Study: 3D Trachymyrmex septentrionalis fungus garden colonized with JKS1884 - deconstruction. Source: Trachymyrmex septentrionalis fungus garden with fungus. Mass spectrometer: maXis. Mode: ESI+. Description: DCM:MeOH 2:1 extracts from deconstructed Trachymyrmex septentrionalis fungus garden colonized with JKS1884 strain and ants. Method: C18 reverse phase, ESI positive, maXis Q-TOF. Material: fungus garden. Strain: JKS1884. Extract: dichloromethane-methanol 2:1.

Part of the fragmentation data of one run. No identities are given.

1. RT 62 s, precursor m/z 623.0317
623.0319(96%)
558.0166(37%)
541.0085(12%)
540.0054(100%)
477.9889(40%)
475.9933(20%)
457.9824(6%)
455.9855(18%)
415.9713(13%)
413.9758(18%)
393.9688(19%)
351.9597(8%)
331.9540(10%)
289.9420(6%)

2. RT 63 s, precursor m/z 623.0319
623.0310(100%)
558.0162(31%)
541.0087(12%)
540.0053(94%)
477.9887(36%)
475.9924(21%)
457.9806(5%)
455.9850(19%)
415.9703(14%)
413.9761(15%)
393.9695(18%)
353.9541(5%)
351.9588(7%)
331.9522(9%)

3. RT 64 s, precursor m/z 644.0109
644.0130(100%)
603.0197(19%)
602.9242(8%)
602.0252(96%)
582.0157(29%)
539.9923(9%)
521.9955(8%)
499.9836(7%)
459.9839(8%)
393.9781(8%)
391.0153(8%)
283.0044(8%)
183.9488(7%)
125.9901(10%)

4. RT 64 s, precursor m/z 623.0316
623.0339(99%)
558.0173(32%)
541.0086(11%)
540.0066(100%)
477.9897(36%)
475.9949(22%)
457.9825(6%)
455.9881(18%)
415.9731(16%)
413.9755(14%)
393.9695(21%)
351.9609(9%)
331.9537(11%)
289.9433(6%)

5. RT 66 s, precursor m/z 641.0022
641.0052(12%)
637.9811(9%)
622.0214(12%)
603.0539(8%)
603.0156(6%)
602.0231(100%)
577.8781(5%)
562.0106(7%)
540.0028(14%)
539.0060(6%)
393.9721(5%)
317.9992(7%)
308.0094(9%)
213.1250(6%)

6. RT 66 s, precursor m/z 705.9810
705.9871(50%)
703.9619(6%)
685.9757(14%)
645.0248(7%)
644.0150(100%)
622.0244(10%)
603.0250(18%)
602.0238(60%)
582.0189(12%)
352.1760(6%)
196.0295(5%)
175.2266(6%)
175.0587(5%)
173.0287(6%)

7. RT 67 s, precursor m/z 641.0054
640.9987(18%)
622.0150(6%)
604.0205(6%)
603.0134(9%)
602.0209(100%)
582.0074(7%)
561.9642(5%)
539.9993(8%)
538.0190(5%)
455.9699(8%)
338.9995(6%)
292.9248(5%)
249.9775(7%)
190.9733(5%)

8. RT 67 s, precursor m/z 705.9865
705.9799(46%)
697.9858(5%)
665.9777(7%)
645.0044(5%)
644.0150(100%)
643.9268(8%)
622.0328(12%)
603.0164(10%)
602.0215(50%)
582.0137(14%)
530.8586(5%)
492.0404(6%)
412.9619(6%)
109.0695(6%)

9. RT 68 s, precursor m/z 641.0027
641.0089(14%)
637.9721(4%)
622.0176(4%)
617.9702(6%)
603.0338(16%)
602.0230(100%)
582.0176(13%)
542.0011(4%)
540.0002(7%)
518.0048(4%)
517.9725(4%)
331.2076(4%)
232.9258(5%)
171.9600(5%)

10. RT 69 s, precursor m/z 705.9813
705.9828(63%)
686.9941(7%)
685.9698(11%)
645.0140(9%)
644.0123(100%)
622.0272(11%)
614.0569(6%)
604.0221(6%)
603.0324(6%)
602.0322(41%)
582.0153(8%)
393.9713(6%)
308.9786(6%)
138.9931(6%)

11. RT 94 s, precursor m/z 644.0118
644.0085(84%)
639.9703(8%)
637.9689(11%)
603.0336(13%)
602.0245(100%)
582.0220(15%)
540.0133(7%)
518.0066(19%)
478.0062(6%)
476.0115(6%)
455.9879(8%)
435.9756(6%)
414.9578(6%)
95.0891(6%)

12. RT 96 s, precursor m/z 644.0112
644.0099(100%)
639.9609(11%)
637.9570(10%)
619.9617(6%)
604.0229(9%)
603.0380(23%)
602.0256(98%)
583.0204(8%)
562.0065(14%)
540.0156(8%)
518.0119(11%)
477.9840(10%)
456.9869(7%)
332.9469(11%)

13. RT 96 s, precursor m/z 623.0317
623.0317(99%)
558.0177(35%)
541.0097(12%)
540.0055(100%)
477.9889(40%)
475.9939(22%)
457.9825(7%)
455.9857(20%)
415.9719(13%)
413.9780(14%)
393.9699(23%)
351.9597(9%)
331.9523(11%)
289.9425(6%)

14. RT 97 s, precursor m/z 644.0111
644.0115(61%)
641.0006(6%)
639.9659(6%)
637.9818(7%)
617.9588(5%)
603.0249(15%)
602.0276(100%)
582.0082(12%)
562.0148(9%)
540.0146(7%)
518.0031(12%)
455.9936(8%)
393.9668(5%)
373.9703(11%)

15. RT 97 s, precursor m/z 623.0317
623.0319(100%)
558.0164(32%)
541.0089(12%)
540.0063(97%)
477.9897(38%)
475.9926(19%)
455.9890(18%)
415.9726(12%)
413.9769(14%)
393.9712(19%)
353.9539(5%)
351.9602(8%)
331.9534(10%)
289.9435(6%)

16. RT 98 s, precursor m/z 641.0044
641.0072(8%)
604.0220(5%)
603.0140(17%)
602.0240(100%)
583.0415(4%)
582.0125(5%)
540.0067(5%)
497.1136(3%)
481.0557(4%)
433.1982(4%)
337.1802(4%)
300.9913(4%)
174.0231(3%)
170.0206(4%)

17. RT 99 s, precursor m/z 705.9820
705.9825(64%)
703.9962(5%)
685.9689(6%)
657.9807(8%)
645.0126(15%)
644.0151(100%)
643.9396(9%)
622.0239(8%)
603.0283(8%)
602.0235(52%)
582.0400(6%)
582.0052(11%)
530.0878(8%)
320.0038(6%)

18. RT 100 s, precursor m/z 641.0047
641.0121(11%)
637.9828(4%)
603.0247(17%)
602.0228(100%)
582.0111(5%)
581.9351(4%)
540.0106(6%)
520.0000(3%)
517.9930(7%)
455.9849(3%)
393.9787(3%)
386.9995(3%)
213.1249(3%)
167.9973(4%)

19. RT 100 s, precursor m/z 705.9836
705.9830(80%)
685.9738(12%)
665.9797(8%)
659.9962(7%)
645.0253(12%)
644.0112(100%)
622.0319(16%)
603.0298(17%)
602.0269(58%)
582.0161(13%)
551.0142(7%)
518.0073(8%)
170.9782(7%)
142.0006(6%)

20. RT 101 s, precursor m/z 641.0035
641.0002(13%)
619.9417(5%)
603.0197(13%)
602.0197(100%)
582.0150(9%)
562.0104(6%)
540.0179(16%)
538.0087(5%)
517.9971(5%)
501.4715(4%)
455.9882(8%)
353.9690(4%)
320.9888(5%)
249.9830(4%)

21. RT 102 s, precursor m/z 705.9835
705.9769(45%)
685.9769(7%)
657.9871(8%)
646.0249(5%)
645.0113(25%)
644.0113(100%)
603.0231(10%)
602.0245(37%)
601.9324(7%)
582.0178(8%)
519.0059(5%)
313.9770(5%)
191.0751(5%)
115.0283(5%)

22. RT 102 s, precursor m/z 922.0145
922.0122(100%)
790.0071(4%)
677.9626(6%)
657.9164(5%)
644.0078(14%)
622.0358(6%)
449.0160(4%)
413.1476(5%)
410.8995(5%)
221.1241(5%)
220.9423(5%)
149.0773(4%)

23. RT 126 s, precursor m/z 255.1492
255.1464(100%)
237.1414(44%)
222.1156(27%)
221.1099(21%)
207.0925(45%)
197.1090(29%)
185.1060(25%)
184.0749(25%)
169.0878(19%)
168.0786(49%)
167.0772(26%)
156.0808(56%)
155.0688(25%)
154.0652(46%)

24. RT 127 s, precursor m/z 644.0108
644.0123(100%)
619.9700(8%)
602.0271(98%)
593.0537(8%)
582.0165(13%)
562.0089(18%)
541.9805(8%)
538.0108(9%)
517.9975(21%)
455.9840(11%)
373.9673(13%)
353.9672(8%)
331.0806(10%)
248.9693(8%)

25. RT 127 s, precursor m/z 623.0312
623.0325(100%)
558.0159(34%)
541.0077(11%)
540.0057(94%)
477.9885(36%)
475.9925(19%)
457.9837(5%)
455.9870(17%)
415.9733(12%)
413.9746(13%)
393.9689(21%)
351.9590(8%)
331.9526(9%)
289.9427(5%)

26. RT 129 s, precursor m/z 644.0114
644.0098(56%)
639.9802(8%)
637.9797(10%)
617.9851(13%)
603.0269(22%)
602.0175(100%)
599.9567(8%)
582.0169(14%)
561.9942(9%)
540.0063(8%)
538.0222(9%)
518.0134(8%)
455.9854(15%)
168.0010(7%)

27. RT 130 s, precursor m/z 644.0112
644.0085(100%)
639.9741(24%)
637.9747(23%)
603.0272(27%)
602.0256(89%)
599.9572(11%)
582.0193(32%)
542.0042(10%)
540.0145(9%)
518.0027(9%)
455.9976(11%)
191.9530(10%)
139.9911(8%)
131.9869(9%)

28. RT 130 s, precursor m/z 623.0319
623.0338(100%)
558.0164(34%)
541.0106(11%)
540.0063(96%)
477.9895(38%)
475.9930(21%)
457.9832(6%)
455.9879(18%)
415.9713(13%)
413.9767(13%)
393.9706(20%)
351.9588(8%)
331.9531(11%)
289.9423(6%)

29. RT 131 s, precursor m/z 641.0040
640.9950(12%)
637.9811(6%)
603.0273(15%)
602.0258(100%)
583.0256(7%)
582.0364(5%)
541.9961(5%)
540.0000(12%)
538.0162(9%)
518.0076(5%)
517.9677(5%)
393.9643(8%)
311.9471(5%)
125.9952(6%)

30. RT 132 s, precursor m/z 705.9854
705.9831(57%)
677.9677(8%)
645.0703(9%)
645.0132(13%)
644.0105(100%)
622.0209(7%)
602.0170(50%)
582.0180(8%)
572.9614(7%)
539.9959(7%)
517.9979(11%)
421.1380(8%)
396.0135(8%)
357.2341(7%)

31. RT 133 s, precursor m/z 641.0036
640.9964(20%)
637.9785(9%)
624.4160(4%)
624.0698(4%)
603.0330(15%)
602.0273(100%)
582.0225(9%)
540.0057(9%)
518.0134(4%)
475.9885(4%)
399.2531(3%)
355.0408(3%)
340.1819(4%)
279.9854(4%)

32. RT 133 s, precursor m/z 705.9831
705.9843(58%)
685.9980(5%)
685.9468(7%)
645.0248(17%)
644.0162(100%)
643.9332(6%)
622.0513(8%)
606.0384(5%)
603.0081(5%)
602.0255(40%)
582.0167(12%)
499.0106(6%)
477.9830(6%)
448.1267(5%)

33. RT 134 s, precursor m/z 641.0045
641.0071(15%)
637.9700(4%)
619.9710(5%)
603.0281(16%)
602.0248(100%)
583.0195(3%)
582.0248(9%)
540.0040(4%)
520.0102(3%)
519.1066(3%)
455.9947(3%)
415.9637(5%)
251.9726(3%)
228.9736(3%)

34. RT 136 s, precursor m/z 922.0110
922.0141(100%)
690.5186(6%)
677.9875(6%)
644.0101(8%)
622.0344(6%)
561.4929(6%)
425.0530(6%)
390.8500(7%)
337.0583(6%)
318.0964(5%)
305.1465(11%)
301.0695(16%)
299.1253(6%)
229.0183(5%)

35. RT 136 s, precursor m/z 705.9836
705.9868(56%)
686.9943(6%)
645.0216(18%)
644.0126(100%)
642.1454(6%)
622.0288(11%)
603.0275(6%)
602.0208(26%)
586.9419(6%)
582.0134(7%)
535.0376(5%)
486.9807(6%)
453.0428(6%)
102.9663(6%)

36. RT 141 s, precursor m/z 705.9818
705.9876(44%)
645.0173(7%)
644.0195(100%)
622.0477(11%)
602.0272(45%)
582.0256(7%)
579.9835(6%)
538.0261(7%)
426.1853(6%)
425.0570(6%)
307.0939(7%)
293.1418(7%)
207.0931(7%)
149.0185(6%)

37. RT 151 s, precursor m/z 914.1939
733.7129(2%)
645.0246(2%)
644.0159(13%)
622.0181(3%)
327.0513(1%)
295.1784(4%)
295.0936(2%)
294.1764(18%)
293.1710(100%)
293.1190(1%)
292.1545(2%)
291.1622(4%)
268.0736(2%)
241.0972(2%)

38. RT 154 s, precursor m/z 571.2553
528.2162(4%)
518.0930(4%)
490.0138(5%)
418.0822(4%)
308.0296(4%)
303.0739(8%)
302.0741(28%)
301.0717(100%)
295.0899(5%)
294.1725(14%)
293.1700(56%)
291.1605(4%)
226.0210(6%)
213.1238(8%)

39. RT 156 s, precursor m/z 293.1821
242.1427(4%)
203.1090(8%)
202.1081(100%)
193.1282(7%)
184.1821(5%)
177.0453(5%)
162.0734(5%)
145.0496(24%)
141.0759(4%)
124.1202(8%)
123.1152(25%)
119.0861(4%)
102.0924(34%)
99.0788(5%)

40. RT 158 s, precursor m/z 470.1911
470.1881(100%)
382.1676(8%)
326.1303(12%)
313.1251(9%)
312.1198(11%)
251.0685(10%)
241.0876(11%)
237.0748(8%)
220.1178(9%)
213.1089(8%)
205.0580(10%)
197.0761(12%)
196.0754(8%)
152.0836(11%)

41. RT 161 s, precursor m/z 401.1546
303.0627(10%)
242.0660(10%)
225.0565(15%)
224.0555(100%)
220.0973(64%)
209.1278(42%)
192.0699(40%)
185.0432(10%)
182.0504(10%)
181.1320(17%)
157.0990(12%)
145.1105(10%)
144.1013(31%)
133.9689(18%)

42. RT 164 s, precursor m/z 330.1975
287.1866(9%)
279.1444(32%)
261.1334(57%)
251.1508(8%)
238.1364(20%)
237.1341(100%)
233.1399(33%)
220.1076(18%)
213.1235(39%)
209.1412(17%)
174.0797(12%)
166.0613(43%)
116.0725(20%)
110.0734(18%)

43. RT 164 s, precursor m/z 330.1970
279.1429(30%)
261.1328(61%)
251.1500(13%)
238.1364(34%)
237.1345(100%)
234.1353(11%)
233.1399(29%)
223.1530(11%)
220.1091(24%)
213.1246(17%)
166.0621(49%)
138.0642(10%)
116.0713(20%)
110.0724(50%)

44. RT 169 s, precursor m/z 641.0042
604.0284(7%)
602.0216(100%)
582.0078(9%)
562.0197(7%)
540.0112(9%)
518.0058(8%)
501.9833(5%)
478.2328(5%)
351.1057(5%)
331.9590(5%)
265.9099(7%)
256.0895(5%)
213.1275(13%)
120.0816(5%)

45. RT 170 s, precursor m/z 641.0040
641.0083(20%)
603.0232(18%)
602.0242(100%)
601.9193(7%)
583.0381(6%)
582.0168(12%)
541.9994(5%)
541.1894(5%)
540.0086(10%)
410.1765(5%)
389.1598(5%)
319.1532(5%)
310.0528(7%)
309.3391(6%)

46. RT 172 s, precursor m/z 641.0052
641.0123(11%)
622.0408(15%)
603.0193(18%)
602.0266(100%)
582.0018(8%)
541.9938(7%)
541.0107(5%)
538.0034(7%)
517.9952(8%)
477.9901(5%)
291.1638(6%)
255.0719(5%)
245.1457(5%)
213.1204(9%)

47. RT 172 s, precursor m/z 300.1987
249.0619(6%)
239.0940(6%)
227.1344(5%)
217.1276(9%)
216.1234(54%)
203.1079(6%)
202.1075(100%)
202.0781(8%)
193.1377(13%)
159.0663(32%)
145.0513(15%)
123.1171(51%)
115.0414(8%)
102.0931(53%)

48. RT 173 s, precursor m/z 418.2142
413.1654(23%)
385.1712(10%)
376.1917(19%)
279.1381(10%)
262.1317(11%)
261.1352(20%)
259.0886(11%)
258.0869(100%)
248.1130(22%)
221.1095(11%)
220.1078(20%)
213.1231(24%)
202.1113(30%)
110.0737(11%)

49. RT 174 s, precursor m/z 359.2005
296.1435(13%)
295.1384(100%)
279.1454(43%)
267.1454(42%)
261.1328(54%)
251.1532(15%)
233.1391(37%)
223.1592(13%)
220.1071(37%)
213.1256(29%)
166.0606(76%)
130.0836(13%)
116.0720(45%)
110.0721(47%)

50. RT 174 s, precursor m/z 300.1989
298.3393(7%)
257.1868(9%)
233.0668(6%)
217.1293(9%)
216.1216(61%)
215.0541(6%)
203.1097(8%)
202.1077(100%)
193.1384(6%)
159.0654(23%)
145.0528(13%)
123.1178(43%)
115.0422(7%)
102.0937(40%)

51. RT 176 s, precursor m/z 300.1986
257.1879(7%)
240.0911(7%)
239.0887(25%)
233.0663(9%)
216.1230(58%)
203.1102(13%)
202.1064(100%)
193.1371(11%)
186.1166(7%)
169.0977(7%)
159.0613(11%)
145.0520(12%)
123.1169(34%)
102.0926(40%)

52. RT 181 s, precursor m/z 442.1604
279.1265(6%)
248.1254(7%)
246.1149(10%)
232.0587(17%)
226.1479(7%)
213.1191(6%)
207.9172(6%)
205.0720(19%)
204.0677(19%)
196.1517(7%)
186.0888(71%)
180.1007(11%)
167.0498(7%)
166.0501(100%)

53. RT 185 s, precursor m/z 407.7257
376.1976(10%)
345.1446(16%)
277.0826(6%)
261.1374(4%)
249.0869(11%)
232.0624(7%)
213.1240(8%)
204.0669(9%)
198.1096(4%)
167.0554(6%)
166.0496(100%)
153.1140(6%)
152.1067(16%)
116.0738(4%)

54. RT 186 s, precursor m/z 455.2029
455.2043(5%)
297.1159(12%)
296.1118(97%)
291.1703(8%)
279.1067(5%)
278.1004(20%)
180.1011(3%)
179.0896(12%)
178.0865(100%)
133.0846(9%)
132.0809(57%)
130.0665(3%)
120.0831(9%)
105.0685(4%)

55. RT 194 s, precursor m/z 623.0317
623.0317(93%)
558.0162(36%)
541.0081(10%)
540.0052(100%)
477.9893(41%)
475.9925(24%)
457.9821(8%)
455.9873(22%)
415.9720(13%)
413.9758(14%)
393.9697(24%)
351.9601(11%)
331.9533(13%)
289.9434(7%)

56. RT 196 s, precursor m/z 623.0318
623.0318(98%)
558.0173(34%)
541.0089(11%)
540.0057(100%)
477.9892(41%)
475.9940(24%)
457.9839(6%)
455.9871(22%)
415.9734(13%)
413.9768(14%)
393.9703(25%)
351.9592(10%)
331.9531(13%)
289.9423(9%)

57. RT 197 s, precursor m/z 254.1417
254.1414(100%)
239.1177(9%)
236.1306(9%)
235.1226(5%)
221.1073(13%)
196.1003(9%)
195.0937(5%)
183.0926(8%)
182.0952(5%)
168.0805(10%)
167.0719(7%)
156.0800(5%)
155.0724(11%)
154.0667(17%)

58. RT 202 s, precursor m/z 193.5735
183.0081(7%)
182.1905(8%)
182.0663(100%)
173.0608(34%)
154.0349(33%)
152.0748(7%)
147.0194(11%)
146.1090(9%)
145.0255(10%)
136.0251(8%)
135.0414(17%)
127.0189(9%)
107.0500(13%)
105.0766(9%)

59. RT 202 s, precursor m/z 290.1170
290.1171(64%)
282.0961(6%)
272.0920(3%)
271.0896(57%)
262.0847(43%)
261.7254(3%)
254.0648(4%)
243.0576(17%)
242.0527(82%)
237.0616(3%)
236.0554(100%)
235.0457(7%)
234.0520(8%)
233.0471(39%)

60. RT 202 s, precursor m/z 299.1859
291.1144(40%)
284.1261(32%)
270.0714(32%)
266.1180(100%)
252.1017(26%)
228.1342(27%)
207.1121(26%)
206.1528(37%)
202.1623(28%)
198.1018(47%)
188.1422(28%)
180.0893(36%)
172.0405(61%)
96.0830(99%)

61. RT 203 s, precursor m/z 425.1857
425.1855(46%)
397.1520(2%)
396.6513(3%)
311.1337(2%)
300.1248(6%)
299.1227(76%)
292.1133(2%)
291.1199(8%)
290.1172(100%)
282.0954(1%)
271.1434(3%)
271.0896(11%)
262.0849(9%)
242.0527(2%)

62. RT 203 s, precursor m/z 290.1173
290.1174(77%)
282.0944(7%)
271.0898(66%)
264.0808(2%)
263.0807(3%)
262.0849(57%)
261.7116(3%)
254.0639(3%)
243.0576(23%)
242.0529(100%)
236.0554(98%)
235.0452(8%)
234.0539(11%)
233.0473(49%)

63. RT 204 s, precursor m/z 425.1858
425.1888(25%)
397.1442(4%)
300.1242(4%)
299.1243(69%)
294.1276(3%)
293.1234(5%)
292.1130(6%)
291.1229(11%)
290.7660(3%)
290.1176(100%)
271.1459(12%)
271.0907(11%)
262.0809(8%)
233.0545(3%)

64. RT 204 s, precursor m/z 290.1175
290.1176(10%)
282.1018(2%)
271.0908(11%)
263.0850(2%)
262.0848(8%)
254.0660(2%)
243.0575(4%)
242.0521(19%)
237.0639(2%)
236.0555(100%)
235.0449(2%)
234.0543(2%)
233.0475(13%)
202.1073(1%)

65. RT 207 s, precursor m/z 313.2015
309.1228(40%)
291.1121(9%)
254.1171(12%)
228.1387(10%)
200.1433(19%)
190.0493(10%)
189.0969(8%)
188.1436(15%)
178.1592(17%)
160.1107(8%)
147.1220(11%)
146.1182(100%)
100.1136(95%)
96.0830(8%)

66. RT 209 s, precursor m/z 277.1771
277.1776(100%)
250.0964(2%)
234.1117(34%)
233.1266(4%)
215.1376(2%)
211.1002(2%)
192.0645(8%)
191.0963(2%)
178.0511(66%)
166.0519(29%)
151.0464(2%)
148.0295(2%)
105.0774(3%)
95.0860(2%)

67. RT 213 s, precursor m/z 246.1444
238.1440(35%)
237.1371(50%)
223.1232(38%)
207.1056(41%)
194.0974(23%)
192.0829(34%)
183.0928(40%)
182.0868(100%)
181.0889(36%)
180.0796(21%)
168.0806(21%)
167.0732(29%)
166.0658(31%)
154.0654(43%)

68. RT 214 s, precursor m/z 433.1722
433.1684(100%)
419.1492(6%)
344.0735(11%)
287.1352(5%)
284.0366(5%)
281.1303(5%)
268.0996(10%)
258.0277(6%)
257.1233(11%)
229.0763(5%)
220.1035(7%)
199.0365(6%)
177.0567(5%)
169.0297(5%)

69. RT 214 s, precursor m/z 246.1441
238.1461(76%)
237.1356(71%)
223.1235(65%)
207.1020(46%)
206.0945(56%)
196.1056(47%)
192.0822(71%)
183.1010(41%)
182.0852(100%)
181.0845(39%)
180.0805(62%)
167.0706(47%)
166.0639(41%)
154.0626(46%)

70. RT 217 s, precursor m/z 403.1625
403.1638(100%)
386.1607(10%)
385.1481(26%)
377.1967(6%)
357.1595(9%)
297.0632(6%)
288.0859(11%)
248.0876(35%)
221.1026(10%)
220.0959(97%)
213.1261(8%)
190.0459(7%)
166.0530(7%)
159.0499(6%)

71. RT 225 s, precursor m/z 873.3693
822.3395(1%)
485.1699(1%)
465.1874(5%)
464.2851(1%)
464.1830(29%)
463.1837(100%)
434.1819(5%)
433.1726(26%)
433.1157(2%)
213.1291(2%)
177.0564(1%)

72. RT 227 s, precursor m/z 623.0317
623.0323(92%)
558.0175(33%)
541.0109(12%)
540.0060(100%)
477.9889(37%)
475.9931(23%)
457.9839(7%)
455.9871(21%)
415.9720(14%)
413.9767(15%)
393.9699(22%)
351.9594(8%)
331.9531(15%)
289.9431(7%)

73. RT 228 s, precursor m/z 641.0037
641.0077(20%)
622.0359(8%)
603.0331(17%)
602.0201(100%)
587.0289(8%)
582.0043(10%)
560.3180(7%)
540.0032(16%)
537.9888(7%)
326.2011(9%)
275.1310(9%)
237.1484(7%)
214.1305(10%)
95.0827(9%)

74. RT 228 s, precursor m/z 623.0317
623.0312(94%)
558.0167(32%)
541.0081(12%)
540.0051(100%)
477.9893(38%)
475.9920(21%)
457.9835(6%)
455.9874(19%)
415.9707(14%)
413.9759(12%)
393.9697(21%)
351.9595(9%)
331.9522(12%)
289.9424(6%)

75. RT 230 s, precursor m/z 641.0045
641.0116(14%)
638.9732(7%)
622.0404(6%)
603.0219(20%)
602.0211(100%)
518.0015(11%)
339.0569(6%)
310.1997(6%)
287.0683(6%)
286.0990(6%)
229.1305(6%)
213.1277(9%)
146.0605(7%)
116.0753(8%)

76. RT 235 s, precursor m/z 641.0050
641.0023(13%)
622.0310(7%)
602.0239(100%)
601.9083(5%)
582.0135(12%)
539.9957(11%)
517.9938(6%)
455.1506(6%)
373.9691(8%)
353.1425(6%)
289.0717(7%)
212.1428(5%)
156.1256(7%)
147.0435(9%)

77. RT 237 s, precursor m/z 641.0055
641.0121(8%)
639.2338(7%)
638.2951(7%)
622.0477(11%)
604.0305(11%)
603.0267(10%)
602.0229(100%)
582.0231(8%)
538.0184(8%)
293.1381(9%)
256.0719(7%)
213.1231(9%)
147.0393(8%)
130.0827(9%)

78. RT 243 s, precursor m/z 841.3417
841.3392(100%)
839.4233(6%)
659.2393(5%)
644.0092(6%)
518.1397(5%)
471.1529(6%)
461.0396(5%)
414.1219(5%)
353.1895(9%)
339.2350(5%)
269.1608(7%)
226.1127(5%)
213.1481(6%)
108.0884(5%)

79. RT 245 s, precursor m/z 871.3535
871.3563(100%)
644.0061(6%)
622.0327(5%)
503.0432(12%)
451.2755(5%)
429.1554(6%)
393.2226(20%)
249.1427(5%)
247.1320(7%)
216.0960(5%)
184.0744(6%)
177.0534(6%)
173.0995(6%)
152.1075(6%)

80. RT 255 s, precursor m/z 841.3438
841.3429(100%)
622.0406(2%)
582.2325(2%)
581.2628(2%)
581.2249(6%)
534.1958(2%)
353.2250(2%)
344.0786(2%)
341.1198(2%)
238.1162(2%)
215.0594(2%)
197.0764(2%)
177.0556(3%)
147.0455(2%)

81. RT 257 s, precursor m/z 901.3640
901.3613(100%)
674.3875(4%)
644.0060(5%)
622.0374(4%)
612.2519(5%)
611.2350(3%)
610.0417(3%)
540.1447(3%)
445.2935(3%)
417.1861(4%)
350.0999(3%)
184.1453(3%)
164.0900(4%)
147.0458(6%)

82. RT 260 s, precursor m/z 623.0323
623.0311(98%)
558.0161(35%)
541.0081(12%)
540.0057(100%)
477.9886(39%)
475.9938(21%)
457.9846(6%)
455.9862(23%)
415.9722(13%)
413.9760(15%)
393.9701(23%)
351.9598(9%)
331.9547(13%)
289.9422(7%)

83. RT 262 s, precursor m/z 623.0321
623.0319(100%)
558.0165(34%)
541.0103(12%)
540.0056(97%)
477.9885(36%)
475.9926(19%)
457.9828(5%)
455.9866(16%)
415.9724(12%)
413.9752(12%)
393.9694(18%)
351.9593(8%)
331.9525(10%)
289.9445(6%)

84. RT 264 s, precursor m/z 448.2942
448.2959(100%)
446.2766(14%)
419.2570(8%)
403.2723(10%)
351.1991(7%)
277.0556(9%)
225.1783(7%)
200.1046(7%)
177.1259(7%)
173.1026(14%)
135.0709(7%)
119.0556(7%)
110.0619(7%)
109.0991(13%)

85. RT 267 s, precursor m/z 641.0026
641.0105(8%)
603.0238(24%)
602.0189(100%)
582.9935(13%)
582.0201(13%)
562.0206(10%)
387.2126(8%)
352.0940(9%)
297.1013(13%)
296.0923(14%)
278.1811(9%)
268.0948(12%)
177.0555(26%)
122.1022(10%)

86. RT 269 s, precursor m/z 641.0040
641.0004(15%)
639.2601(9%)
604.0352(10%)
603.0303(26%)
602.0218(100%)
543.2833(10%)
540.0134(15%)
477.2014(8%)
439.1895(9%)
359.2177(8%)
297.0992(8%)
261.1230(9%)
177.0563(9%)
147.0448(23%)

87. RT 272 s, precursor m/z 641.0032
622.0193(8%)
602.0219(100%)
582.0078(11%)
375.1322(9%)
353.1775(8%)
322.1691(8%)
313.1867(10%)
309.1661(8%)
301.0653(10%)
293.2175(8%)
149.0573(11%)
147.1124(7%)
147.0465(11%)
98.0659(8%)

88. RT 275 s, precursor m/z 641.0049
641.0031(18%)
639.2761(15%)
622.0211(17%)
602.0219(100%)
554.2220(13%)
541.9969(18%)
540.0027(11%)
361.1383(12%)
337.2258(11%)
274.9734(13%)
211.1357(12%)
177.0525(14%)
143.0961(12%)
121.0687(13%)

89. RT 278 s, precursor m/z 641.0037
603.0264(13%)
602.0245(100%)
583.0280(8%)
559.6678(10%)
331.9457(8%)
271.0545(9%)
250.1737(11%)
235.1326(11%)
197.1081(9%)
185.1647(9%)
177.0535(33%)
168.1369(11%)
147.0436(9%)
121.0590(9%)

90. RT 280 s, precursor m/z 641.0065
641.0124(20%)
639.4189(9%)
603.0184(31%)
602.0201(100%)
597.0404(9%)
561.0619(8%)
540.0302(12%)
435.1142(10%)
325.1100(10%)
311.1841(8%)
310.1198(12%)
309.1401(9%)
270.9778(8%)
177.0520(23%)

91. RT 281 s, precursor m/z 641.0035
639.3493(6%)
603.0195(16%)
602.0284(100%)
601.9622(7%)
582.0274(10%)
385.1846(8%)
327.1732(6%)
325.1099(7%)
320.9865(6%)
317.0865(6%)
283.0786(6%)
241.0743(8%)
239.1408(6%)
177.0538(11%)
